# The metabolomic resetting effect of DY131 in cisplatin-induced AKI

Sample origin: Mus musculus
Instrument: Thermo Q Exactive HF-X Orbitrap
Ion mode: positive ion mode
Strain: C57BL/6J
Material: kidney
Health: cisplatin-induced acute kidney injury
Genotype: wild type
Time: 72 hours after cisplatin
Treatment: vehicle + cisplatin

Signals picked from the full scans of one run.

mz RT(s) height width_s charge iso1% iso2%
231.0 690 9.3e3 5 - - -
279.2 690 9.2e3 36 - - -
137.0 691 2.5e5 5 - - -
198.2 691 1.3e4 32 - - -
254.1 691 8.9e3 34 - - -
229.1 692 7.6e3 19 - - -
241.0 695 1.1e4 16 - - -
203.0 696 8.0e3 17 - - -
296.2 696 6.5e3 17 - - -
194.2 697 1.2e5 15 - - -
314.2 697 1.3e4 50 - - -
200.1 697 1.2e4 20 - - -
313.2 697 6.6e3 9 - - -
288.3 698 2.0e5 15 - - -
208.2 698 1.9e5 22 - - -
85.1 698 3.2e4 13 - - -
251.0 698 8.4e3 19 - - -
124.1 699 8.8e4 27 - - -
192.1 699 6.0e3 10 - - -
137.0 700 2.1e5 7 - - -
104.1 700 2.1e5 16 - - -
236.1 700 2.5e4 11 - - -
198.2 700 1.5e4 13 - - -
359.1 700 7.1e3 9 - - -
292.1 700 6.9e3 11 - - -
197.1 701 1.3e4 14 - - -
82.1 701 1.0e4 13 - - -
196.1 702 1.0e4 28 - - -
793.6 702 6.0e3 7 - - -
85.1 704 3.1e4 8 - - -
251.2 704 5.7e3 9 - - -
217.1 705 8.9e3 18 - - -
295.1 705 5.9e3 8 - - -
257.3 706 1.5e4 39 - - -
304.1 706 6.9e3 15 - - -
307.2 707 6.2e3 17 - - -
187.1 708 5.6e4 26 - - -
213.2 708 2.1e4 11 - - -
351.2 708 6.8e3 7 - - -
433.3 708 6.5e3 10 - - -
610.2 709 1.7e4 59 - - -
256.3 711 9.2e4 45 - - -
169.1 712 1.9e5 5 - - -
104.1 712 1.8e5 7 - - -
323.2 712 6.3e3 4 - - -
236.1 714 3.0e4 12 - - -
163.1 715 1.9e4 18 - - -
